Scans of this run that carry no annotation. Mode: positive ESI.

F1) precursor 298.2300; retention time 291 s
strong (>30%): 296.203 185.083 184.077 172.076 159.069
medium (5-30%): 212.107 211.101 186.093 183.072 173.084

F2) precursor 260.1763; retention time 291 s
strong (>30%): 188.071 186.055 175.067 133.055
medium (5-30%): 258.158 200.075 189.074 170.062 159.073 146.065

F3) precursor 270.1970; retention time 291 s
strong (>30%): 184.079 159.071
medium (5-30%): 268.104 225.083 198.097 187.102 177.048 175.069 145.054 139.053

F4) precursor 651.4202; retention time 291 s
strong (>30%): 171.140 153.128 135.121
medium (5-30%): 239.096 172.141 154.129 147.065 112.051 83.088 81.067

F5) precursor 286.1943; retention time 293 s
strong (>30%): 186.057 175.064
medium (5-30%): 202.087 188.070 187.061 146.063
weak (<5%): 200.072 189.080 176.066 174.058

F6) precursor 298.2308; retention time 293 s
strong (>30%): 185.085 184.077 172.076 159.069
medium (5-30%): 296.206 211.098 198.092 186.091 168.082 160.074

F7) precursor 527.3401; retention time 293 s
strong (>30%): 381.262 357.190 211.135
medium (5-30%): 513.717 382.275 358.207 258.157 256.174 242.160 162.939

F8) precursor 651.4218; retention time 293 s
strong (>30%): 171.137 153.128
medium (5-30%): 293.123 275.148 239.096 189.142 179.064 154.127 135.118 129.052

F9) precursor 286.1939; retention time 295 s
strong (>30%): 186.056
medium (5-30%): 188.072 187.060 176.070 175.064 174.055 146.062
weak (<5%): 201.080 200.070 147.067

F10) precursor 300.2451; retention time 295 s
strong (>30%): 298.219 172.077 159.069
medium (5-30%): 186.091 185.083 184.076 173.081 160.076 158.059
weak (<5%): 168.079

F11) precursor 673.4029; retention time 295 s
strong (>30%): 527.318 503.251 381.262 315.106
medium (5-30%): 528.324 504.258 382.262 333.113 316.114 211.134

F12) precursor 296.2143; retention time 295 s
strong (>30%): 198.091 185.084 184.079 159.068
medium (5-30%): 210.094 197.084 186.094 173.079 172.077 168.088

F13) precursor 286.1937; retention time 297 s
strong (>30%): 186.056 175.063
medium (5-30%): 202.086 200.074 188.071 187.060 176.064 147.069 146.060
weak (<5%): 174.059

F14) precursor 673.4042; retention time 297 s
strong (>30%): 527.316 503.247 381.260 315.106
medium (5-30%): 528.322 504.248 382.272 333.114 316.105 211.134

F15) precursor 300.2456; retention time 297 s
strong (>30%): 298.218 184.077 159.069
medium (5-30%): 186.090 185.084 172.076 160.071
weak (<5%): 198.091 173.083 168.078

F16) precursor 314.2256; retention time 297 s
strong (>30%): 312.230 198.093 188.069 184.076 175.062 172.076 159.068 146.061
medium (5-30%): 174.059 147.062

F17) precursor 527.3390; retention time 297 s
strong (>30%): 381.265 357.194 211.126
medium (5-30%): 427.097 382.261 358.191 221.113 215.125 169.049 155.126

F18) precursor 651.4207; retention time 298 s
strong (>30%): 171.139 153.127
medium (5-30%): 275.107 189.147 172.144 154.126 147.064 135.116 129.054 97.063

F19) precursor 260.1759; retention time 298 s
strong (>30%): 258.151 188.062 175.063 147.067 146.056
medium (5-30%): 214.089 198.087 176.065 162.053 159.047

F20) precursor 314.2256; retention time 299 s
strong (>30%): 312.235 188.070 175.065 172.078 159.068
medium (5-30%): 198.095 184.078 176.068 162.056 158.062

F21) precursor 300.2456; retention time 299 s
strong (>30%): 298.220 184.077 159.070
medium (5-30%): 198.096 186.095 185.084 173.081 172.076 168.079 160.073

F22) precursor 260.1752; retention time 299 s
strong (>30%): 189.078 188.070 175.065 147.071 146.065
medium (5-30%): 190.087 176.066 159.051 148.076 145.054

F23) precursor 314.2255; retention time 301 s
strong (>30%): 312.232 188.073 175.065 159.069
medium (5-30%): 189.078 186.087 176.067 174.056 172.078 146.060

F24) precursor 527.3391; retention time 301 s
strong (>30%): 381.264 357.190 211.131
medium (5-30%): 382.270 358.195 300.242 274.150 184.106 169.057 159.065

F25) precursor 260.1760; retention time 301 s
strong (>30%): 186.062 175.064
medium (5-30%): 258.147 227.096 189.073 188.078 176.066 172.088 159.068 146.062

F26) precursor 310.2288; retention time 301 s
strong (>30%): 210.097 184.076 175.064 172.078 159.069
medium (5-30%): 214.120 199.090 174.053 146.064 130.070

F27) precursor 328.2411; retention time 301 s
strong (>30%): 326.249
medium (5-30%): 325.240 187.093 185.079 175.061 173.081 172.077 162.062 159.068 146.028

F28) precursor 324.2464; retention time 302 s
strong (>30%): 199.100 198.098 185.082 184.077 172.072 159.072
medium (5-30%): 283.237 224.103 186.083 183.068

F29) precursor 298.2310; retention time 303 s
strong (>30%): 185.083 184.077 159.068
medium (5-30%): 198.091 186.090 173.081 172.077 168.081
weak (<5%): 212.105 160.074

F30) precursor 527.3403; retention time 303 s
strong (>30%): 381.264 357.188 211.131
medium (5-30%): 383.260 382.267 359.189 169.048 96.919
weak (<5%): 337.210 212.133

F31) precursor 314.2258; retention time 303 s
strong (>30%): 312.230 188.073 175.062 159.068
medium (5-30%): 186.063 172.075 162.060 158.060 147.071 146.064

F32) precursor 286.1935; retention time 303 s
strong (>30%): 188.073 186.057 175.063
medium (5-30%): 214.089 201.079 200.072 189.073 176.072 174.053 146.059

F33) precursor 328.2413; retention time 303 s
strong (>30%): 326.249 172.075
medium (5-30%): 325.232 200.105 186.088 180.046 176.065 173.085 160.072 159.070

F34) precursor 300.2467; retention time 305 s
strong (>30%): 298.219 184.077 172.077 159.069
medium (5-30%): 186.091 185.083 173.083 160.073 158.062
weak (<5%): 168.082

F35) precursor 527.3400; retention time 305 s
strong (>30%): 381.262 357.190 211.130
medium (5-30%): 382.269 379.242 295.971 250.140 245.105 212.136 169.052

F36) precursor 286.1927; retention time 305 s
strong (>30%): 186.055 175.066
medium (5-30%): 201.081 189.080 188.074 187.053 185.093 174.060 147.069 146.059

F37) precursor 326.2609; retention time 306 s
strong (>30%): 324.233 198.096 184.079 172.076
medium (5-30%): 210.089 199.098 186.092 185.084 173.079 159.067

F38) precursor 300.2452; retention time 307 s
strong (>30%): 298.218 185.083 172.080 159.070
medium (5-30%): 186.089 184.076 174.083 173.082 168.078 160.070

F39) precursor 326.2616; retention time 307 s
strong (>30%): 324.234 198.093 184.077 172.077 159.069
medium (5-30%): 199.096 185.087 183.066 173.083 160.075

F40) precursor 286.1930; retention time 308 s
strong (>30%): 188.069 186.057 175.064
medium (5-30%): 270.185 202.085 200.075 187.060 174.050 151.041 146.061

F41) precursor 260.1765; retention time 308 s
strong (>30%): 188.071 175.065 172.079 147.068 130.077 115.053
medium (5-30%): 186.064 159.073 146.057 104.049

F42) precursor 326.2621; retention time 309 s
strong (>30%): 324.234 198.093 184.077 172.077 159.070
medium (5-30%): 256.169 199.099 186.096 185.079 173.082

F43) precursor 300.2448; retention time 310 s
strong (>30%): 298.217 172.076 159.070
medium (5-30%): 199.064 196.074 189.062 186.231 186.062 184.075 173.082

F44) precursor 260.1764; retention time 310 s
strong (>30%): 175.063 147.070
medium (5-30%): 258.126 188.070 176.068 170.053 158.062 148.079 146.068 116.047

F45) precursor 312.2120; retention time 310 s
strong (>30%): 245.100 230.112 225.073 188.072 186.057 184.083 175.066 174.056 167.024 146.059

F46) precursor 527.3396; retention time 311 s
strong (>30%): 381.262 357.191 211.131
medium (5-30%): 382.265 358.192 245.104 212.135 169.047
weak (<5%): 363.247 203.098

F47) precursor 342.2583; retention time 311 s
strong (>30%): 340.233 230.118 228.137 203.116 198.105 196.074 184.082 172.088 160.068 159.066

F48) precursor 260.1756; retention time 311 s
strong (>30%): 175.064 147.067
medium (5-30%): 258.145 186.062 177.073 176.066 173.092 162.056 159.073 130.066

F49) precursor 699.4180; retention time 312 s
strong (>30%): 553.337 503.248 408.278 407.280 315.108
medium (5-30%): 554.335 409.292 333.121 316.113 211.133

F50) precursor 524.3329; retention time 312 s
strong (>30%): 381.262 357.187 211.133
medium (5-30%): 382.256 358.187 331.140 245.100 186.126 171.144 169.047

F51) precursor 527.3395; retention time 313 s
strong (>30%): 381.261 357.191 211.131
medium (5-30%): 382.270 358.190 169.052
weak (<5%): 432.833 359.201 353.796 187.057

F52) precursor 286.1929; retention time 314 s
strong (>30%): 186.055 175.063
medium (5-30%): 202.091 189.077 188.074 187.053 160.063 147.064 146.061 130.077

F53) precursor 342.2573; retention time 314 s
strong (>30%): 340.223 324.231 200.108 199.102 186.091 175.061 172.077 160.071 159.071 81.066

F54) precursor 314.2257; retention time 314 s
strong (>30%): 312.225 209.081 188.074 175.061 162.053 147.066 146.061
medium (5-30%): 249.122 214.111 185.084

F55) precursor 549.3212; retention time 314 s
strong (>30%): 379.174
medium (5-30%): 381.174 380.166 351.140 343.159 287.176 258.197 233.119 227.114 104.993

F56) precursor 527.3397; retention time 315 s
strong (>30%): 381.261 357.190 211.132
medium (5-30%): 382.267 358.193 187.058 169.046
weak (<5%): 324.113 281.157 212.136

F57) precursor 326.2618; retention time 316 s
strong (>30%): 324.232 172.076 159.069
medium (5-30%): 214.124 198.094 186.089 185.084 184.077 183.064 173.081

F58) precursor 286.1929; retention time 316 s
strong (>30%): 186.056 175.063
medium (5-30%): 202.089 200.074 188.072 187.059 176.070 159.066 130.070 93.061

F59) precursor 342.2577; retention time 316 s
strong (>30%): 324.231 175.062 172.074 162.059 160.073 159.068 158.056
medium (5-30%): 185.084 184.079 176.072

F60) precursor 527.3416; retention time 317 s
strong (>30%): 381.262 357.191 211.132
medium (5-30%): 383.265 382.265 358.195 212.134 187.063 169.048
weak (<5%): 159.001

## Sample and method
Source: Pseudomonas aeruginosa
Mass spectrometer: microTOF LC
Study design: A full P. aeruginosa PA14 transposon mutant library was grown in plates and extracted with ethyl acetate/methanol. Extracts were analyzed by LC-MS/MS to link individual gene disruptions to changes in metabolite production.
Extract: ethyl acetate/methanol
Genotype: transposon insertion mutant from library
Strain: PA14
Title: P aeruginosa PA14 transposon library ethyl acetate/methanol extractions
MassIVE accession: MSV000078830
